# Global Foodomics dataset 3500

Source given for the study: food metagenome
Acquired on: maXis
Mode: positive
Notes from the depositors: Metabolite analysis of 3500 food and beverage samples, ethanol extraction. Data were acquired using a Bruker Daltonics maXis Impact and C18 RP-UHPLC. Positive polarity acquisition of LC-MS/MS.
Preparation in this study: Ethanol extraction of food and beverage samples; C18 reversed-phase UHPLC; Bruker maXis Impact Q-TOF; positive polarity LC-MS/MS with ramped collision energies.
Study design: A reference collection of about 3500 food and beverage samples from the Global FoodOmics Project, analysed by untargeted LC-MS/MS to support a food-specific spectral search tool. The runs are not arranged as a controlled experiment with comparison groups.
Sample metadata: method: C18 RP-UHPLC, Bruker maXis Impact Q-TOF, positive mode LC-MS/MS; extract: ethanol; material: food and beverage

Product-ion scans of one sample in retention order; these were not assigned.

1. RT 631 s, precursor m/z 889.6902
  Peak m/z      Abund
  175.1334          3
  307.2571          4
  317.2079         11
  318.2149          2
  573.4904          3
  574.4824          5
  575.4949          2
  590.4760          2
  595.4648          4
  599.5067          2
  611.4614          6
  612.4639          3
  633.4476          5
  634.4553          4
  889.6907        100

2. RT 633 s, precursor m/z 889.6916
  Peak m/z      Abund
  117.0902          3
  190.9064          2
  259.2056          3
  307.2645          5
  317.2064          8
  573.4924          4
  574.4929          5
  595.4762          4
  611.4763          5
  615.4867          3
  633.4441          6
  852.5724          4
  885.7156          3
  889.6899        100

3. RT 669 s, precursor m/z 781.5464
  Peak m/z      Abund
  115.0738         43
  117.0909        100
  133.0852         31
  157.1214         33
  166.1280         28
  175.1340         51
  195.1525         24
  233.1745         28
  291.2148         25
  307.2636         42
  313.1909         22
  429.2817         34
  438.2840         42
  468.3090         24
  475.3041         39
  487.3354         23
  496.3279         35
  497.3182         23
  526.3409         39
  554.3790         32
  555.3643         25
  583.3881         23
  585.3875         27
  613.3981         28
  641.4446         35
  642.4336         27
  758.5196         23
  781.5390         27

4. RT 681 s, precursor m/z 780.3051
  Peak m/z      Abund
   99.0815         54
  117.0895        100
  157.1033         53
  186.1251         83
  233.1757         59
  313.1930         91
  371.2418         49
  435.2841         68
  438.2920         87
  455.3026         56
  467.3120         70
  468.2990         78
  474.9658         52
  513.3431         63
  525.3531         74
  526.3479         52
  532.6895         50
  554.8801         50
  555.3721         54
  612.4145         52
  613.4169         62
  670.9528         50
  671.4432         71
  679.4597         53
  729.4883         51
  735.0122         50
  735.2531         87
  735.5015         51

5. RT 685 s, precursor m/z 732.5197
  Peak m/z      Abund
  117.0908         84
  157.1193         61
  175.1310         35
  186.1241         64
  351.7285         39
  373.2363         39
  380.2424         45
  402.2612         54
  409.2628         44
  411.2707         42
  431.2831         36
  438.2864        100
  438.8005         37
  467.3081         68
  489.3161         70
  496.3293         54
  518.3459         43
  525.3475         53
  525.8544         40
  547.3643         47
  547.8668         40
  554.3641         43
  583.3857         56
  605.4089         72
  634.4227         78
  663.4547         37
  723.4916         35
  729.9899         40

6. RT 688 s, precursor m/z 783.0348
  Peak m/z      Abund
  108.0860         12
  117.0908         14
  175.1310         16
  186.1237         12
  233.1713         10
  307.2633          8
  380.2469          9
  409.2715          8
  410.2557          8
  411.2606          9
  416.2727          9
  429.2852          8
  431.2762          8
  438.7883         10
  467.3134          9
  489.3278          8
  496.3327          8
  497.3158         11
  525.3500         16
  525.8448         10
  547.3546          9
  583.4001         17
  584.3805         12
  612.4091         12
  612.9142          8
  700.4684          8
  780.7755          8
  783.0353        100

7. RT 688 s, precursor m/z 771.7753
  Peak m/z      Abund
   99.0791          7
  108.0861          7
  117.0907         10
  157.1202         10
  175.1333         13
  186.1224         10
  195.1483          7
  388.2412          8
  389.2487          9
  402.2557         11
  409.7795          8
  424.2691          7
  438.2879          8
  467.2981          9
  496.3284          9
  505.3324          7
  554.3758         11
  562.3710         10
  576.3797          7
  591.3831          7
  620.4119         14
  641.4332          7
  649.4285          7
  678.4493          7
  728.4913          8
  737.5023          7
  770.0181          7
  771.7768        100

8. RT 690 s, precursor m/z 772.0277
  Peak m/z      Abund
  108.0837         11
  117.0912         22
  157.1178         11
  175.1359         12
  233.1731         14
  389.2508         10
  417.2642         10
  438.2845         11
  438.7903         11
  447.2933          9
  467.3093         14
  467.8123         11
  475.2986         12
  496.3296         14
  525.3464         11
  554.3727         11
  562.3619         11
  583.3960         10
  612.9173         11
  613.4148          9
  642.4387          9
  649.4339          9
  678.4503         11
  699.4761          9
  735.0062         12
  735.2490         18
  769.7715         12
  772.0261        100

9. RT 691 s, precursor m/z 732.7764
  Peak m/z      Abund
  117.0915         76
  344.2227         71
  373.2380        100
  389.2485         80
  409.2652         58
  431.2780         84
  435.2868         94
  438.2842         71
  450.2961         53
  460.3080         66
  467.3078         75
  473.9797         70
  489.3182         60
  489.8215         54
  496.3239         62
  518.3434         92
  525.3508         84
  525.8529         55
  547.3584         78
  549.3565         61
  554.3656         64
  554.8766         61
  576.3828         60
  583.8925         66
  605.4071         56
  612.4122         67
  641.4285         68
  663.4462         85

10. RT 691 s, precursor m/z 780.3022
  Peak m/z      Abund
  115.0765         46
  117.0905        100
  307.2603         49
  371.2336         64
  380.2450         60
  389.2497         48
  409.2629         50
  416.2763         53
  435.9475         60
  438.2905         62
  447.2896         51
  473.9767         53
  493.3354         46
  512.6718         59
  525.3472         51
  554.3666         48
  555.3705         57
  555.8640         54
  583.4008         56
  584.3859         91
  612.4193         74
  670.4622         66
  729.4884         53
  735.0045         46
  735.2596         73
  735.5017         74
  758.5131         48
  778.5391         53

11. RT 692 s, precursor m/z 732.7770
  Peak m/z      Abund
   87.0441         45
  117.0912         83
  157.1209         54
  175.1327         82
  409.2716         83
  429.2823         49
  430.9498         46
  431.2871         60
  438.2863         52
  467.3069         53
  489.3200        100
  496.3326         76
  496.8281         59
  508.0058         47
  518.3452         51
  518.8420         58
  525.3505         62
  547.3616         61
  554.3718         74
  554.8755         58
  563.3828         58
  583.3951         55
  583.8939         50
  605.4083         55
  634.4283         76
  670.4503         52
  692.4468         48
  723.4874         46

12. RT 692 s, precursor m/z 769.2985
  Peak m/z      Abund
   99.0816         41
  117.0912        100
  165.0989         47
  175.1308         44
  186.1255         65
  371.2394         41
  380.2397         45
  389.2512         40
  401.9229         53
  438.2714         45
  447.2835         42
  459.9641         46
  463.2896         40
  467.3047         46
  479.3176         50
  496.3243         47
  504.3287         55
  525.3493         76
  554.3674         64
  576.3916         46
  591.3882         45
  620.4111         50
  670.9639         42
  707.4717         51
  723.9930         57
  736.4938         49
  753.5016         46
  767.5338         40

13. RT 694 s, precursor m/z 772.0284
  Peak m/z      Abund
  115.0766          7
  117.0900         12
  175.1318         14
  186.1260          7
  233.1741          8
  244.1689          7
  307.2671          7
  380.2484          8
  402.2572          9
  409.2686         18
  467.3073          8
  467.8120          7
  525.3552          7
  525.8502         10
  533.3594          7
  554.3778          9
  562.3713          8
  562.8817          7
  583.3970          9
  612.4157          8
  620.4129          8
  699.4708          8
  728.5051          7
  735.2572          7
  735.5042         13
  737.5089          8
  770.0204          7
  772.0315        100

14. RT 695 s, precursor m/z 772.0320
  Peak m/z      Abund
   99.0825          7
  108.0873          7
  117.0906         13
  137.1050          7
  175.1309         13
  313.1978          7
  380.2449          7
  409.2677         11
  433.2768          7
  438.2944          8
  446.2858          6
  467.8134          7
  475.3041         10
  504.3354         10
  525.3474          9
  554.3710          9
  562.3737          8
  562.8792         10
  583.3864          9
  612.4116         14
  620.4133          8
  649.4343          7
  670.4456          7
  699.4725          6
  699.9733         10
  735.0016          9
  735.7654          7
  772.0262        100

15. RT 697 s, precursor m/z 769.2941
  Peak m/z      Abund
   99.0806         70
  117.0885         93
  137.1031         60
  157.1235         94
  186.1244         83
  215.1482         61
  417.7693         79
  435.2880         74
  437.2826         60
  438.2881         89
  447.2896         70
  454.9744         60
  467.3082         68
  493.3349         66
  496.3298        100
  503.3319         61
  504.3242         75
  525.3434         76
  533.3644         81
  554.3677         68
  562.3604         60
  591.4148         64
  612.4111         72
  641.4425         72
  699.9706         63
  724.2377         65
  753.4930         66
  766.0186         70

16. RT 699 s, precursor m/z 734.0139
  Peak m/z      Abund
  117.0884         49
  175.1342         41
  233.1738         31
  244.1654         51
  373.2416         31
  389.2517         31
  409.2674         64
  409.7672         53
  415.9388         35
  431.2801         81
  433.2759         35
  447.2901         51
  467.3073        100
  489.3232         38
  496.3300         51
  525.3495         47
  547.3612         40
  549.3642         38
  554.3690         57
  576.8854         41
  583.3892         35
  583.9000         35
  605.4144         34
  612.4081         53
  665.4411         35
  692.4573         35
  723.4819         36
  731.4985         35

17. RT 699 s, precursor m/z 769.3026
  Peak m/z      Abund
  117.0916         70
  157.1002         47
  157.1216         94
  175.1305         43
  233.1708         46
  307.2634         50
  389.2461         53
  421.2720         47
  438.2897        100
  459.9659         76
  460.2968         54
  467.3132         56
  475.3105         43
  505.3301         66
  518.3322         45
  525.3506         66
  525.8528         53
  554.3694         82
  562.3646         61
  583.3940         45
  591.3846         46
  612.4086         70
  641.4399         48
  670.9641         45
  707.4678         60
  707.9747         51
  728.5084         52
  767.7765         41

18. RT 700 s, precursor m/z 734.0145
  Peak m/z      Abund
  157.1215         40
  373.2410         66
  380.2483         54
  380.7496         37
  389.2505         41
  402.2526         52
  431.2785         43
  433.2762         39
  438.2829         69
  447.2928         48
  460.2982         39
  467.3075         54
  473.9798         60
  488.9902         40
  489.3260         37
  496.3343         49
  518.3387         37
  518.8475         38
  525.3497         50
  547.3631         44
  554.3730        100
  576.3822         83
  583.3981         46
  605.9150         47
  612.4277         39
  641.4395         46
  699.4821         44
  721.4911         38

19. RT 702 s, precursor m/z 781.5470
  Peak m/z      Abund
  157.1056         59
  175.1315        100
  307.2627         56
  371.2404         60
  438.7969         80
  455.2877         66
  467.3115         56
  474.9729         59
  525.3627         81
  526.3474         65
  526.8497         74
  533.0211         56
  554.3683         99
  555.3623         73
  583.3962         82
  583.8937         62
  584.3751         58
  584.8825         61
  641.4329         75
  670.4531         59
  671.4543         92
  671.9497         66
  679.4495         72
  699.4720         57
  728.9933         58
  729.4890         57
  779.5334         57
  779.8516         59

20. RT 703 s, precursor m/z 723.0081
  Peak m/z      Abund
  108.0841         34
  117.0877         41
  157.1023         26
  175.1344         35
  186.1231         31
  380.2477         25
  409.2659         26
  415.9385         26
  435.2835         25
  438.2881         48
  438.7855         42
  447.2922         28
  454.9732         30
  467.3087         76
  467.8064         32
  496.3275         61
  505.3326         56
  525.3511        100
  525.8445         31
  554.3674         65
  554.8720         27
  583.3916         60
  583.8956         38
  612.4227         39
  641.4342         44
  670.9560         28
  671.4582         25
  679.4598         32

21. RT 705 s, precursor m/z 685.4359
  Peak m/z      Abund
  683.4787          2
  685.4363        100

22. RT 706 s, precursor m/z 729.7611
  Peak m/z      Abund
  108.0861         11
  117.0897         12
  157.1039          8
  175.1313         16
  233.1757          7
  313.1949          7
  373.2398          7
  380.2523          7
  389.2545          8
  402.2559          9
  409.2654         12
  410.2709          7
  438.2866         17
  447.2899          9
  449.9637          7
  460.3010         10
  467.3030         14
  469.3065          9
  496.3312         12
  518.3446          9
  554.3676          7
  583.3960          8
  634.4180          8
  641.9276          8
  679.4644          7
  685.4353        100
  686.4391         79
  687.4384         30

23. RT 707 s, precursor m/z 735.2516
  Peak m/z      Abund
  108.0837          7
  117.0902          8
  371.2388          4
  389.2524          7
  402.2591          5
  409.2671          6
  431.2762          9
  433.2776          6
  438.2862          4
  460.3026          6
  467.3117          7
  489.3181          8
  496.3274          8
  496.8260          6
  525.3509          9
  525.8500          5
  547.3645          7
  554.3746         10
  563.3797          5
  583.3972          7
  583.8975          6
  605.3946          8
  605.9075          5
  634.4265          7
  663.4521          5
  723.4843          5
  733.4853          5
  735.2540        100

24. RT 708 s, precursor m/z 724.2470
  Peak m/z      Abund
  117.0917          6
  175.1329          4
  380.2447          5
  389.2520          5
  409.2685          8
  435.2885          4
  438.2857          9
  438.7879          4
  467.3087         11
  467.8081          5
  496.3266          8
  505.3387          5
  525.3541          8
  525.8517          6
  554.3760          7
  554.8694          6
  612.4054          6
  612.9182          4
  641.4331          8
  641.9362          4
  679.4615          6
  685.4352        100
  686.4421         33
  687.4364          5
  724.2480         56

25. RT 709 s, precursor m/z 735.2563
  Peak m/z      Abund
  117.0899         13
  186.1247          7
  380.2501          8
  389.2474          6
  402.2578          8
  409.2692         11
  431.2805          6
  433.2750          7
  438.2878         10
  454.9685          7
  467.3106         11
  489.8216          6
  496.3242          8
  496.8279          7
  554.3720         13
  583.3954         10
  583.8989          6
  605.4127          7
  612.4175          8
  621.4255          7
  634.4280         10
  634.9305         10
  641.4433          9
  663.4413          6
  699.9781          7
  723.4850          7
  733.4982         13
  735.2496        100

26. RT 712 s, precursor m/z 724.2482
  Peak m/z      Abund
  117.0900          7
  313.1989          7
  351.2263          7
  380.2450          8
  409.2643         14
  438.2893          8
  438.7891          8
  447.2937          6
  467.3064         13
  467.8141          8
  496.3324         11
  496.8301          7
  525.3508         14
  525.8539          8
  554.3692          7
  554.8732          8
  583.3914         13
  583.8971          8
  612.4166         10
  612.9131         12
  621.4190          7
  641.4354         13
  641.9382         10
  670.4506          7
  679.4619          8
  685.4421         18
  686.4374          8
  724.2460        100

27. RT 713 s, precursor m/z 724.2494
  Peak m/z      Abund
  117.0903         14
  186.1243          8
  377.2461          7
  380.2443         11
  409.2665         13
  409.7706          7
  435.2780          8
  438.2886         10
  454.9717          6
  467.3080         14
  467.8150          8
  474.3138          8
  493.3283          8
  496.3300         13
  496.8251          7
  505.3274          7
  525.3536         16
  525.8569         10
  554.3748         15
  583.3893         14
  583.8932          8
  612.4174         13
  612.9193          7
  641.4354          7
  670.4561         10
  685.4366         12
  699.4781          8
  724.2456        100

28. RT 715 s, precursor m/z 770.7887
  Peak m/z      Abund
  108.0851         56
  115.0738         52
  117.0916         58
  157.1208         69
  175.1304         65
  186.1218         68
  307.2655         72
  380.2453         50
  380.7421         55
  438.2831         72
  440.9482         67
  447.2904         57
  460.2949         63
  463.2918         51
  467.3093         73
  475.3077        100
  496.3269         90
  504.3220         67
  554.3688         67
  583.3892         88
  591.3905         82
  598.3980         48
  612.4132         97
  679.4525         75
  735.2415         55
  753.5098         57
  768.0261         50
  768.5142         78

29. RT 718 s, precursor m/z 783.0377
  Peak m/z      Abund
  117.0921         12
  307.2594          7
  380.2444          9
  409.2700          8
  410.2625         11
  438.2918          8
  467.3015          7
  467.8115          9
  474.9774          8
  493.3196          9
  496.3317          9
  526.3268          8
  554.3630          7
  555.3630         10
  555.8595          7
  571.3872          7
  583.3950          9
  583.8941          8
  612.4047          7
  641.9416          7
  670.9567          8
  679.4611          8
  700.9677          8
  701.4708          8
  780.5291          9
  780.7683          8
  781.2763         16
  783.0352        100

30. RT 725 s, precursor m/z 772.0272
  Peak m/z      Abund
  115.0732          5
  175.1323          5
  233.1745          5
  389.2539          5
  409.2700          7
  416.2772          5
  417.2599          6
  447.2871          6
  467.3048          8
  496.8340          6
  505.3361          5
  518.3332          5
  525.3488          7
  533.3522          5
  554.3705          5
  562.3657          7
  583.3962          9
  620.4037          5
  641.4358          6
  670.4566          8
  678.4559          5
  699.4736          6
  728.4991          5
  729.4958          5
  757.5111          5
  769.7621          5
  770.0195          7
  772.0275        100

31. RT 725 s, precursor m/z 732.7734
  Peak m/z      Abund
  233.1735         55
  402.2604         78
  409.2665         54
  430.9531         44
  435.2874        100
  438.7880         65
  455.3031         44
  460.3014         58
  467.3099         58
  469.3154         50
  489.3214         90
  496.3330         62
  496.8319         45
  505.3323         48
  518.3373         54
  518.8480         51
  525.3494         46
  525.8544         57
  554.3741         43
  576.3774         56
  576.8844         48
  583.3946         80
  605.9031         47
  612.9088         60
  641.4279         74
  692.9647         51
  721.4932         48
  728.4958         56

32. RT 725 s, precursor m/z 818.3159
  Peak m/z      Abund
   87.0454         54
  117.0901         69
  157.1206        100
  175.1318         84
  215.1462         58
  233.1768         65
  307.2612         94
  309.2708         44
  380.2489         47
  409.2719         48
  438.2888         46
  438.7967         48
  467.3100         50
  496.3340         52
  505.3238         52
  525.3533         86
  541.3397         53
  548.3356         43
  554.3799         99
  583.3949         53
  591.8812         43
  641.9440         45
  642.9373         43
  699.4775         50
  744.4919         47
  772.5434         44
  795.5422         43
  815.5550         64

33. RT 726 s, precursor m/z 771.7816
  Peak m/z      Abund
  117.0907          7
  157.1201          6
  186.1251          7
  371.2408          5
  409.7687          5
  417.2647          6
  438.2923          7
  446.2836          8
  467.3067          6
  467.8094          5
  475.3051          6
  496.3250         10
  498.6595          5
  504.3365          7
  505.3381          5
  525.3504          7
  533.3508          9
  554.8722          7
  562.3652          6
  612.4157          5
  641.4374          6
  649.4339          6
  678.4538          8
  679.4545          7
  699.4718          5
  700.4920          5
  769.7690          5
  771.7748        100

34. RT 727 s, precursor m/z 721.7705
  Peak m/z      Abund
  117.0902         45
  215.1440         40
  233.1762         43
  380.2471         70
  380.7459         41
  389.2488         50
  409.2687         90
  409.7709         47
  415.9376         70
  438.2874         88
  447.2951         51
  467.3109         76
  473.9779         43
  493.3304         45
  496.3279         61
  496.8306         39
  525.3536        100
  525.8528         39
  554.3729         82
  554.8731         52
  563.3770         46
  583.3962         84
  584.3920         41
  612.4128         62
  612.9168         61
  641.4329         51
  670.4464         40
  679.4565         48

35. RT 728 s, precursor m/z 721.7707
  Peak m/z      Abund
  117.0907         59
  175.1345         46
  186.1235         48
  371.2445         53
  380.2441         49
  389.2497         49
  409.2703         86
  409.7668         56
  435.2822         48
  438.2865         78
  438.7923         47
  447.2918         42
  454.9655         44
  467.3079         97
  493.3275         59
  496.3309         99
  496.8329         65
  525.3460         77
  525.8531         73
  554.3694         68
  583.3947        100
  612.4116         61
  612.9166         46
  641.4302         48
  670.4574         48
  670.9597         46
  699.4732         53
  699.9774         46

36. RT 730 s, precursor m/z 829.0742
  Peak m/z      Abund
  117.0903         46
  157.1210         43
  175.1314        100
  233.1752         69
  255.1562         52
  307.2641         80
  380.7459         57
  459.3066         47
  496.3292         70
  499.3174         53
  518.3468         46
  525.3575         60
  525.8469         46
  554.3667         51
  563.3531         46
  576.3856         58
  583.3889         82
  583.9006         57
  621.4147         66
  628.4152         51
  641.4330         46
  728.5082         46
  737.4716         49
  787.0413         45
  795.5501         46
  826.0530         50
  826.5685         95
  827.0573         55

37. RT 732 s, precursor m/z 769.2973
  Peak m/z      Abund
   87.0442         54
   99.0770         54
  117.0899         53
  175.1365         55
  233.1751         52
  359.2188         47
  409.2695         50
  435.2903         47
  440.9557         54
  454.9716         49
  459.9662         45
  460.2943        100
  467.3138         53
  467.8037         50
  475.3152         74
  493.3289         45
  498.6565         56
  525.3444         83
  554.3705         83
  583.3929         53
  583.8979         52
  591.3735         66
  612.4119         84
  670.4487         63
  670.9588         74
  700.4744         48
  724.4896         51
  729.0019         51

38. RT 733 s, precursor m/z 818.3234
  Peak m/z      Abund
   99.0789         50
  117.0908        100
  157.1210         59
  175.1312         82
  177.1176         40
  186.1277         63
  233.1747         40
  307.2589         68
  380.2372         54
  390.2567         43
  438.2920         40
  454.2837         44
  473.9752         48
  497.3337         55
  505.3244         58
  525.3425         65
  554.3668         53
  561.7027         49
  583.3908         83
  599.3904         48
  612.4180         69
  670.4632         62
  686.4501         48
  699.4797         45
  715.9804         39
  724.2443         40
  795.5487         56
  815.5629         59

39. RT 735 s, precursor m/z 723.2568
  Peak m/z      Abund
   99.0780         31
  117.0909         46
  186.1203         32
  380.2465         53
  389.2501         45
  409.2666         64
  409.7690         30
  438.2879         61
  438.7910         29
  467.3091         67
  467.8091         54
  473.9810         35
  496.3296        100
  496.8316         37
  497.3299         42
  525.3486         81
  525.8502         64
  554.3713         66
  554.8745         54
  583.3901         88
  583.8971         56
  612.4116         54
  612.9178         39
  641.4352         51
  670.4682         51
  670.9609         29
  679.4614         40
  699.4766         34

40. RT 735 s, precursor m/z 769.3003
  Peak m/z      Abund
   99.0809         56
  165.0996         63
  175.1331        100
  186.1216         54
  233.1748         61
  380.2481         91
  409.2638         61
  417.2632         84
  438.2912         62
  447.2932         71
  454.9654         84
  467.3074         65
  474.3250         54
  475.3097         80
  479.3153         57
  496.3357         68
  521.3253         58
  554.3719         84
  554.8673         67
  576.3853         60
  591.3849         56
  641.4348         62
  649.4331         61
  679.4713         62
  723.9912         59
  724.2515         81
  766.5210         60
  767.5181         61

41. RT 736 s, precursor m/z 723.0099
  Peak m/z      Abund
  117.0893         55
  186.1240         47
  380.2456         63
  380.7495         67
  389.2482         52
  409.2670         97
  438.2868         98
  438.7936         50
  454.9671         45
  467.3126         90
  467.8109         58
  474.3179         43
  496.3249         93
  496.8316         63
  525.3490         99
  525.8555         76
  554.3701         75
  554.8721         83
  583.3930         82
  583.8947         60
  584.3925         46
  612.4133        100
  612.9122         67
  621.4213         46
  641.4415         82
  670.4545         41
  679.4659         42
  699.4760         46

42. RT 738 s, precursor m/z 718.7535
  Peak m/z      Abund
  117.0895         37
  175.1300         36
  215.1453         34
  351.2264         38
  371.2402         33
  380.2477         57
  389.2554         38
  409.2660         58
  409.7672         31
  415.9372         38
  416.2731         30
  438.2864         47
  447.2932         57
  467.3106        100
  496.3277         35
  496.8293         35
  505.3333         39
  525.3503         83
  525.8509         33
  554.3712        100
  554.8710         62
  583.3961         65
  583.8974         36
  612.4108         59
  612.9081         32
  641.4351         45
  670.4554         50
  679.4551         35

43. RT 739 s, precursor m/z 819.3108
  Peak m/z      Abund
   99.0799          6
  108.0862          6
  115.0747          7
  117.0911         10
  157.1201          6
  186.1216          7
  233.1753          5
  351.2277          9
  380.2452         11
  409.2680         11
  431.2672          6
  438.2888          8
  454.2936          6
  496.3307          7
  496.8309          9
  525.3500          8
  554.3766          8
  612.4104          9
  613.4191          6
  634.4224          6
  642.4266          7
  671.9589          6
  715.4592          7
  815.5520          7
  816.0421          7
  816.0755          7
  817.5472          7
  819.3063        100

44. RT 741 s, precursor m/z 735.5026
  Peak m/z      Abund
  117.0906         10
  175.1297          7
  233.1741          8
  409.2664          9
  431.2841          9
  438.2917         15
  438.7929         10
  454.9712         10
  474.3168          7
  489.3217         13
  491.3114          7
  496.3295         10
  496.8348          8
  519.3557          7
  547.8690         10
  554.3721          8
  576.3870          8
  583.3932         10
  583.8947          9
  604.9104          7
  605.9076         10
  612.4081          8
  612.9155          9
  663.4424          9
  724.4880          9
  733.2572          7
  733.6957          7
  735.5036        100

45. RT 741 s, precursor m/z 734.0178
  Peak m/z      Abund
  115.0755         76
  117.0897         55
  233.1632         46
  273.1883         62
  380.2401         66
  389.2509         89
  409.2696         81
  411.2662         48
  416.2745         69
  431.2769         49
  438.2823        100
  447.2965         46
  449.9648         47
  461.3042         53
  467.3120         57
  489.3247         73
  496.3329         64
  525.3580         98
  547.3679         96
  554.3749        100
  605.3994         60
  621.4221         49
  634.9346         54
  641.4432         59
  679.4562         63
  692.4706         49
  699.4764         47
  731.4918         49

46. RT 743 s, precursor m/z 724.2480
  Peak m/z      Abund
  175.1340          6
  186.1229          5
  351.2224          6
  380.2483         10
  389.2524          5
  409.2673         14
  415.9413          7
  438.2855         12
  438.7876          5
  447.2934          6
  467.3075         17
  467.8094          7
  496.3293         11
  496.8275          7
  525.3541         11
  525.8506          6
  554.3712          9
  554.8695          7
  583.3936          8
  583.8942          7
  612.4154         10
  612.9193          9
  621.4191          6
  641.4241          6
  641.9423          8
  670.4503          6
  679.4693          7
  724.2446        100

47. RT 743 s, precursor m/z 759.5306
  Peak m/z      Abund
  117.0872         59
  175.1349         73
  186.1243        100
  195.1453         52
  322.2103         44
  377.2501         52
  409.2735         60
  415.9463         41
  424.2784         65
  429.2834         64
  438.2873         88
  445.9667         50
  467.3091         73
  496.3239         94
  522.6833         51
  525.3453         55
  554.3752         82
  581.0502         52
  583.8969         41
  598.4037         43
  612.4118         75
  627.4097         57
  685.9697         46
  714.4741         46
  724.2538         61
  739.5079         41
  757.0021         56
  757.5186         87

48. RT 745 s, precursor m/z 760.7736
  Peak m/z      Abund
  108.0853          6
  115.0761          6
  117.0899          7
  233.1753          7
  380.7498          5
  389.2485          5
  424.2710          9
  438.2874          6
  460.3033          6
  467.3083          8
  496.3173          5
  496.8271          6
  503.3249          6
  505.3330          8
  512.6711          5
  540.3607          8
  554.3716          7
  569.3772          7
  583.3900          6
  583.9029          5
  598.3861          7
  612.4236          5
  627.4151          5
  656.9422          6
  670.4722          6
  724.7499          5
  758.7629         12
  760.7684        100

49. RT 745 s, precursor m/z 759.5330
  Peak m/z      Abund
  117.0897         62
  175.1375         68
  380.2428         55
  424.2717         45
  425.9452         57
  438.2873         63
  453.2944         51
  467.8214         46
  482.8111         48
  496.3327         54
  511.3388         52
  511.8289         60
  525.3599        100
  540.3521         61
  547.3553         48
  554.3657         61
  554.8791         45
  583.4073         56
  598.4001         49
  598.9028         54
  612.4174         44
  627.4240         47
  628.4263         44
  641.4303         45
  657.4523         50
  670.9626         50
  699.9725         71
  724.2535         44

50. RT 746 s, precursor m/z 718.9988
  Peak m/z      Abund
  117.0928         41
  175.1342         35
  380.2443         41
  409.2675         64
  415.9409         31
  438.2871        100
  438.7893         41
  447.2931         35
  467.3094         76
  467.8148         42
  473.9769         31
  474.3177         42
  493.3241         33
  496.3310         51
  496.8307         32
  525.3512         72
  525.8511         38
  554.3739         65
  554.8771         40
  583.3934         46
  612.4153         48
  612.9092         34
  621.4201         37
  641.4304         38
  670.4554         38
  670.9577         33
  699.4772         39
  699.9825         35

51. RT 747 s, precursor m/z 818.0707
  Peak m/z      Abund
  108.0867         69
  117.0893         54
  175.1330         72
  186.1215         93
  307.2675         72
  329.8689         60
  438.2880         90
  447.2941         60
  465.2917         54
  467.3101         69
  496.3332        100
  525.3531         67
  547.3605         83
  554.3724         56
  562.0181         56
  612.4171         63
  628.4108         68
  635.4207         69
  641.4279         58
  670.4628         69
  687.4557         55
  699.4744         86
  700.9763         59
  773.5181         59
  815.0315         54
  815.5943         70
  816.0555         66
  818.0605         65
